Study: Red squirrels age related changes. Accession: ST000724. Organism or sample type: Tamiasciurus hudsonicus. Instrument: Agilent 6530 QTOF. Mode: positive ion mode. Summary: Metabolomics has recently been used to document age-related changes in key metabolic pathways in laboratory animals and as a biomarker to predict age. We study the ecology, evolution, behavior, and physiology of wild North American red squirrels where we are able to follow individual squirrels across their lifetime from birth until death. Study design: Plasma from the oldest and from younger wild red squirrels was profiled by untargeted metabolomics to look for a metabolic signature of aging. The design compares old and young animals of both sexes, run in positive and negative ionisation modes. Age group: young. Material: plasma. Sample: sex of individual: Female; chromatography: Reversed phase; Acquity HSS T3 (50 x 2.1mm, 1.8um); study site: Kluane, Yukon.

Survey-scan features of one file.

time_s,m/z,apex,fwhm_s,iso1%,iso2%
1626,603.535,5.5e3,8,44,-
1626,638.573,3.4e3,7,48,-
1626,644.738,1.8e3,6,-,-
1626,652.592,1.7e3,6,-,-
1626,666.603,3.7e3,7,-,-
1626,693.545,3.0e3,8,49,-
1626,759.623,1.7e3,8,-,-
1627,144.970,2.3e3,10,-,-
1628,187.984,2.3e3,15,-,-
1628,690.598,1.9e3,8,54,-
1628,662.573,1.6e3,6,-,-
1629,205.988,3.1e3,71,-,-
1629,721.575,1.8e3,10,-,-
1629,896.759,2.2e3,2,-,-
1629,898.772,2.1e3,25,-,-
1629,146.957,1.8e3,49,-,-
1629,827.703,1.8e3,20,-,-
1630,169.099,1.7e3,11,-,-
1631,155.128,2.2e3,135,-,-
1631,896.605,2.0e3,7,-,-
1631,159.001,2.6e3,4,-,-
1631,886.578,1.7e3,10,-,-
1632,881.627,2.3e3,7,-,-
1632,891.694,2.2e3,6,59,43
1632,711.571,2.1e3,23,-,-
1632,896.767,1.9e3,15,-,-
1632,837.679,1.8e3,11,-,-
1632,810.595,1.7e3,19,55,-
1632,304.947,2.0e3,10,-,-
1633,815.700,2.0e3,4,-,-
1635,158.998,2.7e3,11,-,-
1635,873.696,2.5e3,42,-,-
1635,144.064,1.9e3,6,-,-
1635,170.984,1.8e3,15,-,-
1636,453.328,1.9e3,3,-,-
1636,885.560,2.6e3,4,-,-
1637,144.970,2.2e3,16,-,-
1639,889.697,6.3e3,5,-,-
1639,827.705,2.9e3,46,63,-
1640,888.648,8.1e3,8,-,-
1640,452.809,4.2e3,9,19,-
1640,891.712,1.9e3,40,-,-
1640,453.321,2.9e3,9,-,-
1640,874.740,1.7e3,17,-,-
1641,890.723,3.6e3,53,-,-
1641,926.739,3.1e3,33,-,-
1641,81.951,1.7e3,99,-,-
1641,318.953,2.0e3,5,-,-
1642,139.982,2.6e3,36,-,-
1642,158.012,2.5e3,182,-,-
1642,907.776,1.7e3,18,-,-
1643,925.734,4.9e3,95,-,-
1643,927.737,2.0e3,32,-,-
1643,85.042,1.9e3,19,-,-
1644,182.972,6.1e3,79,-,-
1645,927.718,1.7e3,2,-,-
1645,896.758,1.7e3,4,-,-
1645,453.332,1.7e3,4,-,-
1646,865.651,3.5e3,9,-,-
1646,318.950,1.8e3,10,-,-
1646,158.997,2.9e3,5,-,-
1647,440.809,3.5e3,10,68,-
1647,159.000,2.7e3,16,-,-
1647,864.646,6.7e3,9,-,-
1647,834.679,6.6e3,8,59,21
1647,195.944,1.7e3,53,-,-
1648,926.734,3.5e3,55,-,-
1648,676.622,7.7e3,8,-,-
1649,654.639,2.3e3,8,50,-
1650,677.625,3.4e3,9,-,-
1650,898.778,2.1e3,41,-,-
1650,453.336,1.7e3,5,-,-
1651,892.694,2.3e3,16,-,-
1651,318.953,1.9e3,24,-,-
1652,631.529,1.8e3,8,-,-
1652,144.974,2.1e3,7,-,-
1653,167.069,3.4e3,86,-,-
1653,670.552,2.5e3,13,-,-
1654,170.984,2.0e3,7,-,-
1655,671.564,1.9e3,13,47,-
1655,622.614,8.3e3,7,44,14
1655,667.670,1.8e3,7,59,-
1656,604.601,4.5e3,8,56,17
1656,305.018,3.1e3,15,-,-
1656,627.541,1.8e3,4,-,-
1657,128.979,2.2e3,19,-,-
1657,139.981,2.5e3,33,-,-
1658,868.687,2.0e3,20,66,-
1658,187.984,1.9e3,49,-,-
1660,85.043,1.7e3,8,-,-
1661,304.947,2.0e3,19,-,-
1661,144.065,2.0e3,3,-,-
1661,144.974,1.9e3,10,-,-
1661,911.562,1.8e3,37,-,-
1662,876.716,8.5e3,89,44,-
1663,882.756,1.9e3,62,-,-
1663,139.979,2.3e3,4,-,-
1663,603.536,1.8e3,59,-,-
1665,787.620,1.7e3,24,68,-
1666,890.712,2.5e3,12,-,-
1666,185.110,2.5e3,6,-,-
1666,735.576,1.7e3,12,-,-
1666,687.568,2.6e3,19,-,-
1666,152.947,1.8e3,48,-,-
1668,648.626,2.0e3,8,58,-
1668,602.372,1.7e3,11,82,-
1668,923.012,2.4e3,146,23,-
1669,693.542,2.3e3,6,58,-
1669,610.352,2.3e3,10,70,-
1669,633.555,2.1e3,8,-,-
1669,305.018,2.8e3,31,-,-
1669,693.552,2.6e3,6,-,-
1671,633.568,2.0e3,4,-,-
1671,959.958,2.0e3,3,-,-
1671,825.687,1.7e3,17,51,-
1672,975.743,4.2e3,54,73,35
1672,170.985,1.8e3,30,-,-
1672,85.042,1.7e3,15,-,-
1673,169.098,1.7e3,3,-,-
1674,823.680,4.0e3,44,-,-
1675,773.656,1.8e3,9,55,-
1676,951.741,1.7e3,37,-,-
1677,128.984,2.0e3,6,-,-
1677,167.067,2.4e3,4,-,-
1678,910.592,2.1e3,7,90,-
1678,899.720,1.9e3,5,-,-
1678,898.762,1.8e3,4,-,-
1678,890.697,1.9e3,10,-,-
1679,889.713,2.4e3,30,-,-
1680,818.707,1.8e3,8,-,-
1680,369.356,1.7e3,4,-,-
1681,139.979,2.1e3,4,-,-
1681,756.536,1.9e3,7,-,-
1681,304.944,2.0e3,6,-,-
1681,144.065,1.8e3,4,-,-
1682,757.544,2.9e3,9,62,30
1682,144.971,2.2e3,21,-,-
1682,898.769,1.7e3,46,-,-
1682,619.528,4.9e3,7,49,-
1683,146.957,1.8e3,57,-,-
1683,899.731,1.7e3,24,-,-
1683,824.685,2.6e3,39,-,-
1684,824.694,2.6e3,6,-,-
1684,139.982,2.0e3,4,-,-
1685,290.928,2.4e3,13,-,-
1685,817.696,2.0e3,5,-,-
1686,733.573,2.9e3,11,51,-
1687,951.742,1.9e3,30,74,-
1687,453.335,1.7e3,54,-,-
1688,129.030,2.5e3,123,-,-
1689,885.547,1.9e3,3,-,-
1689,671.576,2.9e3,15,-,-
1690,885.676,3.5e3,5,-,-
1690,880.701,2.5e3,12,-,-
1690,170.984,1.7e3,28,-,-
1691,144.970,1.9e3,3,-,-
1691,185.110,2.8e3,34,-,-
1691,959.966,1.9e3,135,-,-
1692,886.682,2.9e3,5,-,-
1692,187.985,1.9e3,36,-,-
1693,624.630,3.1e3,7,42,-
1696,144.064,1.8e3,8,-,-
1698,628.546,1.7e3,6,-,-
1699,856.691,2.6e3,11,67,-
1699,628.549,1.6e3,12,-,-
1700,143.031,4.6e3,169,-,-
1701,147.954,2.4e3,43,-,-
1701,874.704,2.1e3,57,-,-
1701,290.929,2.7e3,54,-,-
1701,668.653,2.6e3,9,-,-
1701,128.981,2.1e3,21,-,-
1702,690.637,7.6e3,8,53,19
1702,272.947,2.5e3,7,-,-
1702,687.578,2.4e3,35,-,-
1703,139.981,2.3e3,28,-,-
1703,144.970,2.0e3,11,-,-
1703,873.696,2.9e3,79,-,-
1704,144.065,1.8e3,6,-,-
1706,167.068,3.0e3,6,-,-
1706,733.569,2.5e3,11,-,-
1707,926.740,1.9e3,14,-,-
1709,618.619,4.0e3,8,48,16
1710,619.616,1.7e3,6,-,-
1710,636.629,6.5e3,9,50,16
1712,305.018,2.9e3,26,-,-
1712,85.043,1.8e3,15,-,-
1713,155.128,2.3e3,26,-,-
1714,147.955,2.3e3,19,-,-
1714,954.761,2.0e3,66,-,-
1714,881.517,1.7e3,30,-,-
1716,882.759,4.0e3,101,-,-
1717,908.770,2.7e3,82,-,-
1717,844.680,1.8e3,13,-,-
1717,913.727,1.8e3,5,-,-
1717,959.959,1.7e3,9,-,-
1718,702.553,2.0e3,11,-,-
1719,144.974,2.0e3,14,-,-
1720,701.551,4.0e3,13,-,-
1721,158.014,1.9e3,4,-,-
1722,959.970,1.8e3,4,33,-
